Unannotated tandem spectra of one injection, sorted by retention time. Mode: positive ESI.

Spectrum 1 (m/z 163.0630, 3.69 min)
MZ: 105.0338 135.0833 137.0561 149.0656 150.9752
I(rel): 1.00 0.17 0.21 0.31 0.23

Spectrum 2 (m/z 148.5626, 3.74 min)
MZ: 91.0529 95.0462 105.0339 146.0594
I(rel): 0.10 0.09 1.00 0.08

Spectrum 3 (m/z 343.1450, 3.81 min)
MZ: 105.0320 163.0747 164.0795 200.0958
I(rel): 0.25 1.00 0.16 0.04

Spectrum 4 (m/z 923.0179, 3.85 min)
MZ: 212.9167 227.9247 229.9233 244.9295 245.9380 247.9330 248.9159 250.9144 259.9334 319.9353 321.9276 339.9402 341.9394 342.9171 453.9466 523.9506 543.9620 545.9535 565.9628 657.9662 675.9751 677.9756 678.9907 769.9818 789.9903 790.9997 808.0149 923.0128
I(rel): 0.05 0.04 0.04 0.04 0.04 0.17 0.05 0.07 0.04 0.06 0.15 0.06 0.07 0.07 0.15 0.05 0.06 0.06 0.20 0.07 0.04 0.37 0.06 0.04 0.60 0.07 0.05 1.00

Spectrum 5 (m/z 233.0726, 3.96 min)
MZ: 105.0334 154.0763 178.9971 194.0105 197.0121 203.1180 209.0343 209.0654 210.8953 215.0192 218.0634 220.0306 226.8931
I(rel): 1.00 0.22 0.35 0.28 0.65 0.38 0.28 0.67 0.29 0.20 0.51 0.17 0.20

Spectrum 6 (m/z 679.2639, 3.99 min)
MZ: 337.0326 337.1054 338.1118 365.1376 366.1394 608.7817
I(rel): 0.04 0.36 0.12 1.00 0.24 0.05

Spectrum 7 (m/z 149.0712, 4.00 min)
MZ: 99.0056 105.0328 106.0451
I(rel): 0.08 1.00 0.07

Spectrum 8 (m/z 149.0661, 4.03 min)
MZ: 105.0342 106.0359 107.1925 137.5502
I(rel): 1.00 0.14 0.06 0.07

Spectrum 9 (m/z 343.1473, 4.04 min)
MZ: 105.0331 149.0584 163.0417 163.0750 164.0800 165.0759 180.0310 249.9205 283.0254
I(rel): 0.35 0.04 0.04 1.00 0.16 0.04 0.04 0.05 0.05

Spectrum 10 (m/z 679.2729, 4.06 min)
MZ: 80.0644 217.8987 311.9721 337.1034 338.1104 351.2250 365.1323 366.0747 366.1400 367.1360 416.8257
I(rel): 0.04 0.04 0.05 0.35 0.16 0.04 1.00 0.04 0.18 0.04 0.05

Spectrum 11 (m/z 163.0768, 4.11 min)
MZ: 77.0416 99.9547 105.0324 120.0545 133.0028 134.0436 135.0835 163.0762
I(rel): 0.07 0.07 0.57 0.06 0.07 0.16 0.08 1.00

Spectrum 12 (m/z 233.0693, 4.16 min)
MZ: 105.0321 155.1031 157.0834 188.9267 197.0042 200.0543 209.0669 209.2439 211.9409 215.0224 218.0721
I(rel): 1.00 0.33 0.31 0.36 0.42 0.27 0.80 0.42 0.22 0.71 0.26

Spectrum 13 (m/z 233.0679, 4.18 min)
MZ: 105.0370 136.9284 179.0115 179.0404 197.0125 209.0626 215.0270 218.0689
I(rel): 1.00 0.20 0.41 0.22 0.25 0.64 0.47 0.64

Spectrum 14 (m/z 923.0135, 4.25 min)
MZ: 187.9487 229.9229 234.9637 245.9393 246.9239 247.9316 248.9132 250.9120 256.9703 319.9357 321.9290 339.9416 341.9344 342.9182 433.9458 453.9503 454.9353 523.9575 545.9596 565.9677 657.9740 677.9764 678.9675 769.9780 789.9918 790.9955 808.0148 923.0124
I(rel): 0.04 0.07 0.03 0.09 0.05 0.12 0.04 0.03 0.05 0.12 0.17 0.06 0.08 0.04 0.03 0.06 0.04 0.04 0.07 0.20 0.05 0.40 0.07 0.04 0.52 0.11 0.04 1.00

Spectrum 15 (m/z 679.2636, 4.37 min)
MZ: 163.0771 219.0106 337.1034 338.1115 365.1380 366.1340 403.1012 442.9960 446.8393 520.0605 588.0168 638.0258
I(rel): 0.05 0.04 0.59 0.16 1.00 0.20 0.05 0.06 0.04 0.04 0.06 0.05

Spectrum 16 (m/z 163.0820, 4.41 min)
MZ: 105.0337 131.9781 139.0533 139.9850 158.9943 160.0714 163.0782
I(rel): 0.51 0.07 0.06 0.05 0.05 0.04 1.00

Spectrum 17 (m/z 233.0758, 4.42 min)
MZ: 95.0514 105.0311 106.0340 184.0031 186.0401 187.0605 191.9875 197.0111 201.0018 209.0662 209.1504 209.9693 214.9225 230.0611 233.0794
I(rel): 0.05 0.12 0.04 0.05 0.04 0.08 0.04 0.10 0.05 0.17 0.07 0.04 0.05 0.07 1.00

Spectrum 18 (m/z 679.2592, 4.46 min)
MZ: 187.0231 337.0664 337.1041 338.1140 364.9115 365.1374 366.1401 480.0101 581.0492 581.9932 655.0503
I(rel): 0.04 0.05 0.55 0.08 0.05 1.00 0.35 0.04 0.04 0.05 0.05

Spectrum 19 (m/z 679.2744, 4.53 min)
MZ: 337.1023 338.1094 365.1365 366.1344 367.1579 464.5202
I(rel): 0.33 0.13 1.00 0.17 0.05 0.04

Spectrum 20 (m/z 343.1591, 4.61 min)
MZ: 105.0339 109.0976 111.0840 163.0764 164.0776 187.0537 240.2309 246.9908 318.9911 341.1335
I(rel): 0.23 0.05 0.04 1.00 0.16 0.05 0.09 0.04 0.08 0.04

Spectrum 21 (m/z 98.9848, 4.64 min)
MZ: 77.9987 96.0100 98.9840
I(rel): 0.07 0.17 1.00

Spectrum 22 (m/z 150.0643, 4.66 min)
MZ: 105.0331 107.0447 113.9637 126.0386 133.0829 150.0643
I(rel): 0.63 0.10 0.11 0.18 0.12 1.00

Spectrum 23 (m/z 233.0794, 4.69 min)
MZ: 105.0360 135.1213 154.9380 163.0269 186.9416 190.0446 195.0233 197.0106 209.0676 216.0140 218.0694 233.0794
I(rel): 0.08 0.08 0.06 0.07 0.06 0.05 0.06 0.07 0.13 0.06 0.10 1.00

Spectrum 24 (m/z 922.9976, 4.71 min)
MZ: 175.9900 229.9222 236.9604 238.9585 245.9374 247.9307 248.9176 250.9119 268.9232 319.9336 321.9272 341.9344 342.9198 431.9527 433.9390 453.9545 454.9353 523.9514 543.9660 545.9587 565.9611 566.9510 657.9683 677.9790 678.9711 789.9917 790.9797 923.0105
I(rel): 0.04 0.05 0.04 0.05 0.05 0.20 0.05 0.06 0.05 0.05 0.18 0.05 0.06 0.05 0.10 0.14 0.05 0.05 0.05 0.12 0.21 0.06 0.08 0.36 0.10 0.48 0.07 1.00

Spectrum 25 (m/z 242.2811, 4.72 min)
MZ: 167.1055 169.0605 178.9561 180.0223 183.1058 190.0431 197.0129 197.0409 211.0830 211.1090 226.8610 228.9214 231.0526 234.0123 235.0413 242.2840
I(rel): 0.07 0.10 0.04 0.07 0.05 0.04 0.06 0.09 0.07 0.06 0.04 0.06 0.08 0.07 0.04 1.00

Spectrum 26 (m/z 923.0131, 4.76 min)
MZ: 175.9921 229.9227 236.9615 246.9194 247.9324 248.9192 250.9093 319.9321 321.9290 339.9420 341.9369 342.9152 431.9460 433.9415 451.9507 453.9473 543.9630 545.9666 546.9572 565.9645 657.9675 658.9750 675.9811 677.9771 678.9675 789.9926 790.9948 923.0154
I(rel): 0.03 0.07 0.04 0.03 0.20 0.06 0.10 0.07 0.18 0.07 0.05 0.04 0.07 0.10 0.03 0.12 0.07 0.08 0.06 0.25 0.04 0.04 0.04 0.41 0.06 0.50 0.09 1.00

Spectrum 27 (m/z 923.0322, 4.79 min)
MZ: 212.9227 229.9236 232.9238 245.9370 247.9322 249.9063 299.9309 319.9296 321.9310 337.1102 339.9398 341.9374 411.9391 431.9539 433.9370 453.9594 543.9612 545.9555 563.9686 565.9646 566.9546 657.9661 675.9899 677.9762 678.9683 789.9899 791.0004 808.0106
I(rel): 0.08 0.08 0.08 0.10 0.38 0.06 0.08 0.11 0.30 0.07 0.14 0.10 0.07 0.11 0.13 0.11 0.08 0.07 0.08 0.31 0.09 0.20 0.12 0.65 0.10 1.00 0.18 0.07

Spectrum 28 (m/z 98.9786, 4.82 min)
MZ: 81.0348 87.0049
I(rel): 0.25 1.00

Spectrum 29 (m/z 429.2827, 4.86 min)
MZ: 79.0194 149.0614 197.0212 250.9235 280.8893 300.9837 308.8770 320.9839 331.2090 344.9512 348.1145 368.8835 370.9202 371.1608 384.8549 400.0641 404.8092 407.0658 410.0626 421.8809 427.2182 429.2830
I(rel): 0.09 0.10 0.08 0.07 0.06 0.07 0.08 0.12 0.08 0.08 0.06 0.10 0.09 0.05 0.08 0.08 0.06 0.09 0.07 0.08 0.06 1.00

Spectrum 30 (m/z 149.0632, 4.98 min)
MZ: 95.0514 105.0350 106.0386 131.9241 149.0596
I(rel): 0.02 0.10 0.06 0.03 1.00

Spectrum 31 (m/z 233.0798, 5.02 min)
MZ: 105.0340 151.1440 154.9451 168.9879 197.0115 199.0029 204.0293 204.9169 209.0651 211.0293 211.0492 211.9263 215.0220 218.0716 233.0786
I(rel): 0.13 0.08 0.15 0.06 0.08 0.08 0.06 0.07 0.07 0.08 0.07 0.05 0.06 0.34 1.00

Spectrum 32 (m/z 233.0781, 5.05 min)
MZ: 105.0344 135.0782 158.9278 161.0719 169.8972 179.9973 197.0168 215.0227 216.0259 233.0802
I(rel): 0.28 0.07 0.05 0.06 0.07 0.08 0.12 0.07 0.10 1.00

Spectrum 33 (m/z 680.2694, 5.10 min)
MZ: 337.1054 338.1145 365.1355 366.1404 367.1432 429.0710
I(rel): 0.55 0.20 1.00 0.35 0.05 0.04

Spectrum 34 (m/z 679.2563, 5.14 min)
MZ: 99.9870 337.1042 338.1049 365.1377 366.1345 511.4844 558.5024 589.0048 625.6819 639.9346
I(rel): 0.04 0.66 0.10 1.00 0.14 0.06 0.04 0.06 0.05 0.04

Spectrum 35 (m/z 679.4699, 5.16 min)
MZ: 136.9101 149.0615 337.1039 338.1108 339.1099 365.0851 365.1379 366.1370 367.1460 402.7256 475.0322 679.4615
I(rel): 0.04 0.04 0.71 0.10 0.06 0.08 1.00 0.16 0.06 0.04 0.04 0.30

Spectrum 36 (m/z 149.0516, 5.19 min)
MZ: 105.0335 106.0359 106.0494 120.0524
I(rel): 1.00 0.09 0.14 0.08

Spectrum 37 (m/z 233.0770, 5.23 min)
MZ: 95.0468 105.0328 143.9994 154.9329 165.0140 180.9022 186.9604 189.1295 209.0643 218.0683 233.0784
I(rel): 0.06 0.14 0.06 0.04 0.06 0.04 0.04 0.07 0.17 0.06 1.00

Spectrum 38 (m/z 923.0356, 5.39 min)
MZ: 175.9905 229.9238 247.9332 248.9077 299.9254 318.9224 319.9328 321.9316 339.9435 341.9388 377.0095 411.9737 433.9337 451.9514 453.9444 454.9449 545.9653 565.9617 566.9567 586.9330 655.9811 675.9673 677.9761 678.9758 769.9857 789.9918 790.9903 807.9913
I(rel): 0.06 0.08 0.18 0.05 0.06 0.06 0.19 0.22 0.12 0.08 0.05 0.05 0.11 0.06 0.14 0.08 0.13 0.33 0.07 0.05 0.08 0.11 0.56 0.13 0.06 1.00 0.17 0.06

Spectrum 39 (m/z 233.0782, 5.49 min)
MZ: 122.9724 169.9531 190.8439 197.0118 209.0264 233.0801
I(rel): 0.06 0.05 0.06 0.10 0.07 1.00

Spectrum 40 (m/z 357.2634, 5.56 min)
MZ: 95.0843 101.0734 105.0332 135.1231 163.0504 163.0789 179.0711 200.9212 230.1431 250.9543 265.2122 287.9894 298.1062 307.1596 322.3900 325.7368 327.0594 329.0409 334.9008 339.3401 355.2843 355.3787 357.2602
I(rel): 0.06 0.08 0.08 0.04 0.05 0.23 0.05 0.06 0.05 0.07 0.05 0.06 0.06 0.04 0.04 0.04 0.05 0.05 0.05 0.05 0.26 0.06 1.00

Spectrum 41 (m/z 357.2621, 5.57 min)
MZ: 136.0872 158.0343 163.0762 175.0619 202.9481 222.8432 228.9085 239.8747 242.9940 279.9513 285.2056 293.9316 305.0626 307.0127 345.8816 355.2878 357.2611
I(rel): 0.04 0.06 0.21 0.06 0.04 0.11 0.05 0.05 0.05 0.05 0.05 0.05 0.06 0.05 0.09 0.21 1.00

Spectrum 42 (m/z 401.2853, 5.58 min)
MZ: 149.0550 150.9800 163.0814 179.0119 215.0253 228.0308 263.1464 283.2666 292.8202 300.8945 301.1515 311.1866 350.1175 354.8702 388.9293 398.9988 399.2300 399.3047 401.2911
I(rel): 0.13 0.08 0.11 0.06 0.14 0.06 0.10 0.06 0.07 0.05 0.04 0.04 0.09 0.05 0.06 0.04 0.07 0.11 1.00

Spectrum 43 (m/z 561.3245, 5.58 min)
MZ: 164.9270 220.9313 308.8832 330.8988 337.1200 338.1085 344.2065 346.9271 349.8185 385.1884 433.9396 437.9205 442.8432 447.0063 488.8703 493.1500 496.2477 515.3158 515.5371 528.9885 535.0024 558.3260 559.1132 559.2144 561.3242
I(rel): 0.07 0.09 0.06 0.07 0.05 0.08 0.05 0.10 0.07 0.06 0.07 0.10 0.05 0.05 0.09 0.06 0.06 0.11 0.08 0.07 0.08 0.07 0.07 0.07 1.00

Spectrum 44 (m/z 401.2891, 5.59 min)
MZ: 168.9459 197.0081 201.9238 236.9406 237.1416 246.9142 269.1479 292.9052 323.8933 325.2917 326.8827 343.0412 352.9887 358.1678 361.9968 363.1443 388.8615 399.0823 399.3082 401.2872
I(rel): 0.07 0.06 0.07 0.09 0.06 0.07 0.12 0.09 0.09 0.07 0.14 0.05 0.06 0.11 0.08 0.09 0.05 0.07 0.16 1.00

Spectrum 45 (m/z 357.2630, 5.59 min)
MZ: 101.0588 149.0366 163.0771 172.9533 187.1439 205.0526 251.0440 264.8897 269.2511 285.0623 299.2506 319.0390 337.8151 350.8969 355.1512 355.2241 355.2734 355.3329 357.2593
I(rel): 0.05 0.04 0.14 0.04 0.04 0.04 0.04 0.04 0.04 0.06 0.05 0.05 0.04 0.04 0.04 0.05 0.11 0.06 1.00

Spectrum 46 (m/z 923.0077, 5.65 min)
MZ: 185.9520 229.9213 236.9607 247.9330 250.9124 256.9637 299.9249 319.9298 321.9268 411.9414 431.9479 433.9401 451.9498 453.9543 543.9629 544.9721 545.9565 565.9636 566.9600 657.9724 675.9562 677.9743 678.9744 789.9893 791.0031 807.9718 808.0099 923.0150
I(rel): 0.05 0.03 0.04 0.12 0.06 0.05 0.06 0.06 0.11 0.04 0.04 0.07 0.05 0.05 0.04 0.03 0.09 0.17 0.04 0.08 0.03 0.35 0.07 0.56 0.05 0.04 0.04 1.00

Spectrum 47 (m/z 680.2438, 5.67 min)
MZ: 337.1041 338.1058 365.1362 366.1386 476.9009 661.0217 678.3848
I(rel): 0.48 0.07 1.00 0.23 0.04 0.04 0.05

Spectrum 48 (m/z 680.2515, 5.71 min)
MZ: 98.9866 105.0343 116.9903 136.9275 243.0620 243.1053 337.0658 337.1065 338.1012 365.1353 366.0289 366.1435 570.9795 657.9473
I(rel): 0.05 0.04 0.06 0.05 0.06 0.04 0.12 0.79 0.07 1.00 0.06 0.18 0.04 0.04

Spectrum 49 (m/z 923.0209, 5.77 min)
MZ: 229.9208 232.9224 246.9224 247.9334 248.9159 249.9323 250.9128 271.9336 301.9175 319.9400 321.9312 339.9352 341.9399 342.9259 431.9395 451.9460 453.9461 523.9501 563.9728 565.9626 657.9676 658.9710 677.9738 679.9879 789.9918 790.9809 807.9953 923.0161
I(rel): 0.08 0.04 0.06 0.15 0.06 0.05 0.09 0.04 0.04 0.09 0.22 0.04 0.07 0.04 0.07 0.04 0.08 0.04 0.05 0.14 0.04 0.05 0.25 0.04 0.54 0.04 0.04 1.00

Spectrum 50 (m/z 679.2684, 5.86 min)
MZ: 125.0822 309.1891 322.8724 337.0490 337.1059 338.1101 362.1309 365.1358 366.1418 368.9947 374.9457 388.7978 510.9024 618.1768
I(rel): 0.04 0.06 0.06 0.06 0.51 0.18 0.05 1.00 0.25 0.04 0.05 0.05 0.05 0.05

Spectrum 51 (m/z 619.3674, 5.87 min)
MZ: 129.0865 168.0780 228.9041 239.2498 242.2869 255.9596 272.0118 299.1433 304.8259 313.0719 337.1082 353.0360 365.1000 400.2580 411.2696 413.9179 427.1859 440.9474 456.2105 515.3195 523.1544 530.9367 540.0155 541.0104 573.3705 588.6838 602.9123 619.3705
I(rel): 0.05 0.08 0.06 0.08 0.05 0.08 0.06 0.08 0.05 0.06 0.08 0.05 0.05 0.05 0.05 0.05 0.05 0.06 0.06 0.05 0.07 0.05 0.06 0.06 0.09 0.05 0.07 1.00

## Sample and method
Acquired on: maXis
Study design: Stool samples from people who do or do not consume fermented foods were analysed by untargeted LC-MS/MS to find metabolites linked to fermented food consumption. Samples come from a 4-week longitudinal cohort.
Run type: blank
Title: Danone fermentation study
Keywords: fecal, fermentation, fermented foods
